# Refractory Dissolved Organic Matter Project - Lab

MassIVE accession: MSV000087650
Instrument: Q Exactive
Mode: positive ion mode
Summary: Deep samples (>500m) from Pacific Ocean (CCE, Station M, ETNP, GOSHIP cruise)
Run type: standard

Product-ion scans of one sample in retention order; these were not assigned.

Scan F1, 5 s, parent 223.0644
MINOR, up to 8%: m/z 194.8291 189.9591 184.1872 160.8148 137.8799 135.0442 121.0309 78.0729 73.0710 71.9223
MODERATE, 8 to 33%: m/z 207.0318 205.9961 199.8300 149.0586 80.8786
MAJOR, over 33%: m/z 223.0630

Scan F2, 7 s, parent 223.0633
MINOR, up to 8%: m/z 163.0756 156.1496 151.8282 129.0197 125.9615 115.0183 109.1219 105.1390 81.0781 62.9328
MODERATE, 8 to 33%: m/z 207.0322
MAJOR, over 33%: m/z 223.0627

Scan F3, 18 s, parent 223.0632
MINOR, up to 8%: m/z 181.1599 150.1221 116.1464 94.0497
MODERATE, 8 to 33%: m/z 205.0852
MAJOR, over 33%: m/z 223.0626

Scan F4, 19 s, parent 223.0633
MINOR, up to 8%: m/z 179.9031 132.0676 103.9257 101.9059 59.0564 50.9750
MODERATE, 8 to 33%: m/z 207.0317
MAJOR, over 33%: m/z 223.0619

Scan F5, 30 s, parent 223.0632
MINOR, up to 8%: m/z 175.8733 123.0320 109.9780 65.8835
MODERATE, 8 to 33%: m/z 207.0312 195.1152 148.8288
MAJOR, over 33%: m/z 223.0622

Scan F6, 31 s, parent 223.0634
MINOR, up to 8%: m/z 174.0083 151.0000 118.0205 105.9236 83.0894 78.0530 77.9235
MODERATE, 8 to 33%: m/z 218.0363 175.9409 154.1021
MAJOR, over 33%: m/z 223.0620

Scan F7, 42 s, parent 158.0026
MINOR, up to 8%: m/z 148.0182
MODERATE, 8 to 33%: m/z 158.0024 106.9915 97.0071
MAJOR, over 33%: m/z 125.0021

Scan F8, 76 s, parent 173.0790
MINOR, up to 8%: m/z 167.9709 167.9515 145.1009 131.9735 131.9294 108.9580 90.9473 90.9027
MODERATE, 8 to 33%: m/z 149.9606 149.9401
MAJOR, over 33%: m/z 173.0782

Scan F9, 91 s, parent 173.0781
MINOR, up to 8%: m/z 167.9509 145.0996 131.9289 108.9577 90.9473 90.9026
MODERATE, 8 to 33%: m/z 167.9708 149.9607 149.9399
MAJOR, over 33%: m/z 173.0781

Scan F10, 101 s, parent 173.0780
MINOR, up to 8%: m/z 167.9708 167.9510 155.0705 145.0652 131.9744 131.9296 108.9577 90.9471 90.9035
MODERATE, 8 to 33%: m/z 149.9603 149.9399
MAJOR, over 33%: m/z 173.0780

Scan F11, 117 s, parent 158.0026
MINOR, up to 8%: m/z 158.0024 148.0179
MODERATE, 8 to 33%: m/z 106.9915 97.0071
MAJOR, over 33%: m/z 125.0021

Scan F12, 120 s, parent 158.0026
MINOR, up to 8%: m/z 148.0181
MODERATE, 8 to 33%: m/z 158.0024 106.9915 97.0071
MAJOR, over 33%: m/z 125.0021

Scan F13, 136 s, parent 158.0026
MINOR, up to 8%: m/z 148.0178
MODERATE, 8 to 33%: m/z 158.0023 106.9914 97.0071
MAJOR, over 33%: m/z 125.0020

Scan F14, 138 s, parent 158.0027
MINOR, up to 8%: m/z 148.0181
MODERATE, 8 to 33%: m/z 158.0024 106.9914 97.0071
MAJOR, over 33%: m/z 125.0021

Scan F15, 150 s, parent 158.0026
MINOR, up to 8%: m/z 158.0022 148.0179
MODERATE, 8 to 33%: m/z 106.9914 97.0070
MAJOR, over 33%: m/z 125.0019

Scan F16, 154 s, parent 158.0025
MINOR, up to 8%: m/z 148.0180
MODERATE, 8 to 33%: m/z 158.0023 106.9914 97.0070
MAJOR, over 33%: m/z 125.0020

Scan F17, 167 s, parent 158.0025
MINOR, up to 8%: m/z 148.0179
MODERATE, 8 to 33%: m/z 158.0023 106.9914 97.0071
MAJOR, over 33%: m/z 125.0020

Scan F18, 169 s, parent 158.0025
MINOR, up to 8%: m/z 148.0179
MODERATE, 8 to 33%: m/z 158.0022 106.9914 97.0070
MAJOR, over 33%: m/z 125.0020

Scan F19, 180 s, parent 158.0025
MINOR, up to 8%: m/z 148.0178
MODERATE, 8 to 33%: m/z 158.0023 106.9914 97.0070
MAJOR, over 33%: m/z 125.0019

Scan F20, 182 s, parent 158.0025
MINOR, up to 8%: m/z 148.0178
MODERATE, 8 to 33%: m/z 158.0022 106.9913 97.0070
MAJOR, over 33%: m/z 125.0019

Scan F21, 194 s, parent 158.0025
MINOR, up to 8%: m/z 158.0021 148.0179
MODERATE, 8 to 33%: m/z 106.9913 97.0070
MAJOR, over 33%: m/z 125.0019

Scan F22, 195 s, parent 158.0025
MINOR, up to 8%: m/z 158.0022 148.0177
MODERATE, 8 to 33%: m/z 106.9913 97.0070
MAJOR, over 33%: m/z 125.0019

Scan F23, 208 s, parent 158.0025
MINOR, up to 8%: m/z 148.0179
MODERATE, 8 to 33%: m/z 158.0022 106.9913 97.0070
MAJOR, over 33%: m/z 125.0019

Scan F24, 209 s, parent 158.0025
MINOR, up to 8%: m/z 148.0179
MODERATE, 8 to 33%: m/z 158.0021 106.9914 97.0070
MAJOR, over 33%: m/z 125.0019

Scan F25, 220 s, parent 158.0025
MINOR, up to 8%: m/z 148.0181
MODERATE, 8 to 33%: m/z 158.0024 106.9914 97.0071
MAJOR, over 33%: m/z 125.0020

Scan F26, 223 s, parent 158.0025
MINOR, up to 8%: m/z 148.0180
MODERATE, 8 to 33%: m/z 158.0023 106.9914 97.0070
MAJOR, over 33%: m/z 125.0020

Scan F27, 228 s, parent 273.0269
MINOR, up to 8%: m/z 157.0145
MODERATE, 8 to 33%: m/z 273.0267 108.0439
MAJOR, over 33%: m/z 158.0063 156.0109

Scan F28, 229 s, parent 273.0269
MINOR, up to 8%: m/z 157.0143
MODERATE, 8 to 33%: m/z 273.0267 108.0438
MAJOR, over 33%: m/z 158.0063 156.0109

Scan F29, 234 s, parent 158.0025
MINOR, up to 8%: m/z 148.0181
MODERATE, 8 to 33%: m/z 158.0024 106.9915 97.0071
MAJOR, over 33%: m/z 125.0021

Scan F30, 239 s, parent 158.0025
MINOR, up to 8%: m/z 158.0024 148.0181
MODERATE, 8 to 33%: m/z 106.9915 97.0071
MAJOR, over 33%: m/z 125.0021

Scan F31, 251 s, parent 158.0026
MINOR, up to 8%: m/z 148.0181
MODERATE, 8 to 33%: m/z 158.0024 106.9915 97.0071
MAJOR, over 33%: m/z 125.0020

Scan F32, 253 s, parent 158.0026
MINOR, up to 8%: m/z 158.0021 148.0180
MODERATE, 8 to 33%: m/z 106.9914 97.0070
MAJOR, over 33%: m/z 125.0019

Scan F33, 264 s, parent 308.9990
MINOR, up to 8%: m/z 247.0621 208.9370 204.9897 198.8817 168.2196 150.1248 147.1234 78.9371 57.0885
MAJOR, over 33%: m/z 308.9985

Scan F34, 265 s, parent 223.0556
MINOR, up to 8%: m/z 214.7909 205.8913 164.9290 140.0368 136.0746 136.0648 130.0106 117.0533 94.8975 83.9184
MODERATE, 8 to 33%: m/z 186.0893
MAJOR, over 33%: m/z 223.0551

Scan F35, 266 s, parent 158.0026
MINOR, up to 8%: m/z 148.0179
MODERATE, 8 to 33%: m/z 158.0023 106.9915 97.0071
MAJOR, over 33%: m/z 125.0020

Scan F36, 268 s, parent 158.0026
MINOR, up to 8%: m/z 148.0181
MODERATE, 8 to 33%: m/z 158.0023 106.9915 97.0071
MAJOR, over 33%: m/z 125.0021

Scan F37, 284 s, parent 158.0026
MINOR, up to 8%: m/z 158.0024 148.0180
MODERATE, 8 to 33%: m/z 106.9915 97.0071
MAJOR, over 33%: m/z 125.0021

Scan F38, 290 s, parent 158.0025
MINOR, up to 8%: m/z 148.0180
MODERATE, 8 to 33%: m/z 158.0023 106.9914 97.0071
MAJOR, over 33%: m/z 125.0020

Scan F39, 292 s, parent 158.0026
MINOR, up to 8%: m/z 148.0179
MODERATE, 8 to 33%: m/z 158.0024 106.9915 97.0071
MAJOR, over 33%: m/z 125.0021

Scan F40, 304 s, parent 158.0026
MINOR, up to 8%: m/z 158.0023 148.0179
MODERATE, 8 to 33%: m/z 106.9914 97.0071
MAJOR, over 33%: m/z 125.0020

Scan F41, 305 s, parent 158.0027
MINOR, up to 8%: m/z 158.0023 148.0179
MODERATE, 8 to 33%: m/z 106.9915 97.0071
MAJOR, over 33%: m/z 125.0021

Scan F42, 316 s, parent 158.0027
MINOR, up to 8%: m/z 158.0023 148.0181
MODERATE, 8 to 33%: m/z 106.9914 97.0071
MAJOR, over 33%: m/z 125.0021

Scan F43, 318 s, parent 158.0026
MINOR, up to 8%: m/z 158.0024 148.0180
MODERATE, 8 to 33%: m/z 106.9915 97.0071
MAJOR, over 33%: m/z 125.0020

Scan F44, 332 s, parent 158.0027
MINOR, up to 8%: m/z 148.0180
MODERATE, 8 to 33%: m/z 158.0026 108.0439 106.9914 97.0070
MAJOR, over 33%: m/z 125.0020

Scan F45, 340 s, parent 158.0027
MINOR, up to 8%: m/z 158.0023
MODERATE, 8 to 33%: m/z 106.9914 97.0070
MAJOR, over 33%: m/z 125.0020

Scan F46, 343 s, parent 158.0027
MINOR, up to 8%: m/z 148.0182
MODERATE, 8 to 33%: m/z 158.0024 106.9916 97.0072
MAJOR, over 33%: m/z 125.0021

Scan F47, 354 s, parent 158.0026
MODERATE, 8 to 33%: m/z 158.0021 106.9913 97.0070
MAJOR, over 33%: m/z 125.0019

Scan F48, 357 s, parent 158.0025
MINOR, up to 8%: m/z 158.0022
MODERATE, 8 to 33%: m/z 106.9914 97.0070
MAJOR, over 33%: m/z 125.0019

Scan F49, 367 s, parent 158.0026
MINOR, up to 8%: m/z 158.0022 148.0181
MODERATE, 8 to 33%: m/z 106.9914 97.0070
MAJOR, over 33%: m/z 125.0020

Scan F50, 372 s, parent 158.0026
MINOR, up to 8%: m/z 148.0181
MODERATE, 8 to 33%: m/z 158.0023 106.9914 97.0070
MAJOR, over 33%: m/z 125.0020

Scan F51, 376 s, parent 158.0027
MINOR, up to 8%: m/z 148.0179
MODERATE, 8 to 33%: m/z 158.0022 106.9914 97.0070
MAJOR, over 33%: m/z 125.0020

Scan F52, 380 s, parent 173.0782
MINOR, up to 8%: m/z 171.0440 161.0583 149.9398 137.0379
MODERATE, 8 to 33%: m/z 165.0326 161.0383 149.0383 123.0227 99.0224 75.0233
MAJOR, over 33%: m/z 173.0779 167.0487 163.0538 153.0331 143.0488 139.0538 125.0381 115.0538

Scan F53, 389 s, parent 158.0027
MINOR, up to 8%: m/z 130.0073
MODERATE, 8 to 33%: m/z 158.0023 148.0179 106.9915 97.0071
MAJOR, over 33%: m/z 125.0021

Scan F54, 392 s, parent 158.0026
MINOR, up to 8%: m/z 158.0019 148.0180
MODERATE, 8 to 33%: m/z 106.9915 97.0071
MAJOR, over 33%: m/z 125.0021

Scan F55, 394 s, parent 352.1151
MINOR, up to 8%: m/z 282.1606 133.9614 100.0967 96.8973 82.0083 70.9656 56.0783 51.0325
MODERATE, 8 to 33%: m/z 334.1042
MAJOR, over 33%: m/z 352.1144

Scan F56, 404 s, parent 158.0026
MINOR, up to 8%: m/z 148.0179 130.0074
MODERATE, 8 to 33%: m/z 158.0025 106.9914 97.0070
MAJOR, over 33%: m/z 125.0020

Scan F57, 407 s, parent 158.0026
MINOR, up to 8%: m/z 158.0025 148.0179 130.0073
MODERATE, 8 to 33%: m/z 106.9914 97.0070
MAJOR, over 33%: m/z 125.0020

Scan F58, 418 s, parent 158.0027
MINOR, up to 8%: m/z 130.0076
MODERATE, 8 to 33%: m/z 158.0025 148.0182 106.9915 97.0072
MAJOR, over 33%: m/z 125.0021

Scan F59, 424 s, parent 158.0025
MINOR, up to 8%: m/z 158.0022 148.0179 130.0073
MODERATE, 8 to 33%: m/z 106.9913 97.0069
MAJOR, over 33%: m/z 125.0019

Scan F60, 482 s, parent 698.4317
MINOR, up to 8%: m/z 693.0768 486.8481 426.2635 374.2712 366.2957 347.6645 316.6902 261.3071 222.8747 115.1494 99.0889
MODERATE, 8 to 33%: m/z 259.1539 201.1123 152.9444 148.0482
MAJOR, over 33%: m/z 215.1270 199.1327 185.1168

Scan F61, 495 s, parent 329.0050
MODERATE, 8 to 33%: m/z 176.9889 174.9919 116.9942
MAJOR, over 33%: m/z 98.9838

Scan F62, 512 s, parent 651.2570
MAJOR, over 33%: m/z 338.1256 337.1229 336.1199

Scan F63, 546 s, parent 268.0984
MINOR, up to 8%: m/z 240.2945 240.2709 225.2559 212.1064 203.0229 112.0856 92.9135 84.0111 74.0156
MAJOR, over 33%: m/z 268.0951

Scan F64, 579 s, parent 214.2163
MINOR, up to 8%: m/z 204.2482 196.1321 191.8140 151.9165 113.9634 94.9581 81.9421
MODERATE, 8 to 33%: m/z 208.8831 131.9738
MAJOR, over 33%: m/z 214.2159

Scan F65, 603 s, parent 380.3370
MODERATE, 8 to 33%: m/z 304.9131 286.0011 253.9443 240.2645 229.1256 221.0550 182.8470 142.1669 120.8822 73.0291
MAJOR, over 33%: m/z 195.1230 133.0856 119.9991 89.0595

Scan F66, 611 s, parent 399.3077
MAJOR, over 33%: m/z 399.3105 399.2729

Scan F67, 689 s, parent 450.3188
MODERATE, 8 to 33%: m/z 404.3128 358.3067
MAJOR, over 33%: m/z 450.3177 360.3224

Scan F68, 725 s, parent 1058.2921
MODERATE, 8 to 33%: m/z 356.0703 227.0376 226.0424 149.0445
MAJOR, over 33%: m/z 361.0252 360.0263 359.0278 357.0666 355.0676 301.0590 300.0609 299.0607 241.0914 240.0948 239.0939 225.0418 167.0549 91.0569

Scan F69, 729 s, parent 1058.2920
MODERATE, 8 to 33%: m/z 356.0688 169.0514 168.0549 149.0448
MAJOR, over 33%: m/z 361.0247 360.0281 359.0275 357.0663 355.0693 301.0587 300.0619 299.0613 241.0914 240.0948 239.0942 225.0423 167.0550 91.0569

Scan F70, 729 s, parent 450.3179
MODERATE, 8 to 33%: m/z 404.3116 358.3066
MAJOR, over 33%: m/z 450.3178 360.3223

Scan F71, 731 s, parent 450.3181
MODERATE, 8 to 33%: m/z 404.3126 358.3068
MAJOR, over 33%: m/z 450.3177 360.3224

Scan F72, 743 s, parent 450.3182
MINOR, up to 8%: m/z 404.3116
MODERATE, 8 to 33%: m/z 358.3067
MAJOR, over 33%: m/z 450.3177 360.3224

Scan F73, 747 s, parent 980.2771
MINOR, up to 8%: m/z 418.9945 303.0197 268.9780 227.0204
MODERATE, 8 to 33%: m/z 415.0372 373.0792 344.9746 285.0070 281.0495 225.0423 221.0831 149.0441 91.0569
MAJOR, over 33%: m/z 359.0275 355.0692 299.0610 239.0943 167.0549

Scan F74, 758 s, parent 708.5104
MINOR, up to 8%: m/z 663.4634
MODERATE, 8 to 33%: m/z 439.2032
MAJOR, over 33%: m/z 607.3896 551.3272 495.2646
